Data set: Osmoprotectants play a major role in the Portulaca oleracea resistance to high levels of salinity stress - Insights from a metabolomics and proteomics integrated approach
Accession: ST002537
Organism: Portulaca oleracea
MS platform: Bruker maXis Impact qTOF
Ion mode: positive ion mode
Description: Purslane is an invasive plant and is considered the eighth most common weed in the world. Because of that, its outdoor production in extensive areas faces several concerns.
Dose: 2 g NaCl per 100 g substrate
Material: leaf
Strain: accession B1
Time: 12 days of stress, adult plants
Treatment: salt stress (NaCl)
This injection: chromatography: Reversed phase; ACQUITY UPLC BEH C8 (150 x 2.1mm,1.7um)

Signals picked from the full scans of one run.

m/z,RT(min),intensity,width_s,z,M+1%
907.857,15.04,1.5e3,25,-,-
927.784,15.05,1.6e3,21,-,-
836.280,15.05,8.5e2,24,-,-
306.896,15.06,1.1e3,39,-,-
441.301,15.06,9.5e2,6,-,-
458.264,15.07,1.0e3,9,-,-
807.729,15.08,9.3e2,12,-,-
874.973,15.08,9.3e2,14,-,-
1003.815,15.08,8.3e2,14,-,-
983.885,15.09,1.1e3,27,-,-
780.561,15.09,9.4e2,9,-,-
933.874,15.09,9.0e2,8,-,-
587.362,15.10,1.1e3,64,-,-
816.932,15.10,9.5e2,32,-,-
777.902,15.10,8.7e2,3,-,-
768.712,15.12,1.2e3,39,-,-
827.656,15.12,1.1e3,8,-,-
806.728,15.13,1.2e3,47,-,-
482.408,15.13,1.1e3,11,-,-
550.632,15.14,9.2e2,11,-,-
810.085,15.15,9.0e2,11,-,-
868.127,15.16,9.6e2,19,-,-
765.641,15.16,8.9e2,18,-,-
982.884,15.17,1.2e3,28,-,-
718.591,15.17,8.4e2,7,-,-
785.569,15.18,1.1e3,13,-,-
681.497,15.18,8.4e2,7,-,-
758.890,15.19,9.7e2,19,-,-
867.623,15.20,9.6e2,3,-,-
297.244,15.21,1.5e3,12,-,-
764.637,15.21,1.2e3,29,-,-
896.646,15.21,9.2e2,20,2,98
839.106,15.23,1.0e3,18,-,-
1042.254,15.23,9.4e2,10,-,-
368.426,15.23,8.9e2,6,-,-
855.625,15.23,8.3e2,3,-,-
301.143,15.26,1.3e3,28,-,-
300.897,15.26,1.0e3,21,-,-
700.847,15.26,9.5e2,36,-,-
550.632,15.26,8.9e2,7,-,-
706.653,15.27,9.6e2,10,-,-
505.857,15.27,8.8e2,12,-,-
781.063,15.28,8.5e2,15,-,-
339.347,15.28,1.6e3,9,-,-
984.213,15.28,1.2e3,13,-,-
441.301,15.28,1.2e3,11,-,-
330.339,15.28,1.1e3,13,-,-
302.307,15.30,1.3e3,10,-,-
670.617,15.31,1.0e3,6,-,-
681.497,15.31,1.0e3,17,-,-
988.931,15.33,8.4e2,6,-,-
932.869,15.33,1.5e3,26,1,72
954.689,15.33,8.5e2,22,2,119
433.334,15.35,9.0e2,24,-,-
897.148,15.36,9.0e2,3,-,-
836.279,15.36,8.2e2,5,-,-
491.840,15.37,8.4e2,6,-,-
778.237,15.38,1.3e3,10,-,-
367.115,15.38,9.3e2,33,-,-
720.196,15.38,8.2e2,5,-,-
629.565,15.39,1.0e3,9,-,-
926.169,15.39,9.8e2,26,-,-
832.743,15.40,9.3e2,12,-,-
361.029,15.40,9.2e2,6,-,-
810.085,15.40,8.9e2,16,-,-
696.659,15.41,8.5e2,4,-,-
817.719,15.42,9.7e2,3,-,-
902.735,15.43,1.6e3,12,-,-
482.408,15.46,9.5e2,32,-,-
1011.863,15.46,9.3e2,3,-,-
653.568,15.47,1.2e3,10,-,-
637.594,15.47,1.2e3,10,-,-
415.433,15.47,1.1e3,13,-,-
471.798,15.47,1.2e3,40,-,-
638.685,15.47,8.8e2,20,-,-
621.660,15.47,8.8e2,7,-,-
804.583,15.47,8.2e2,6,-,-
489.809,15.48,1.5e3,3,-,-
1010.860,15.48,8.8e2,9,-,-
300.897,15.49,1.5e3,3,-,-
722.519,15.50,9.5e2,18,-,-
719.860,15.50,8.9e2,14,-,-
441.301,15.50,8.3e2,18,-,-
297.244,15.51,8.9e2,37,-,-
299.261,15.51,8.3e2,3,-,-
388.256,15.51,8.1e2,3,-,-
901.730,15.52,2.3e3,11,-,-
903.736,15.52,8.2e2,11,-,-
522.600,15.52,1.0e3,18,-,-
899.784,15.52,9.3e2,12,-,-
794.727,15.55,2.4e3,30,-,-
369.354,15.55,1.5e3,45,-,-
1041.830,15.55,1.3e3,20,-,-
687.610,15.55,9.5e2,15,-,-
817.267,15.57,9.4e2,5,-,-
780.561,15.57,8.4e2,6,-,-
491.841,15.57,8.3e2,13,-,-
815.654,15.58,1.4e3,17,-,-
430.246,15.58,1.3e3,33,-,-
867.626,15.58,9.2e2,25,-,-
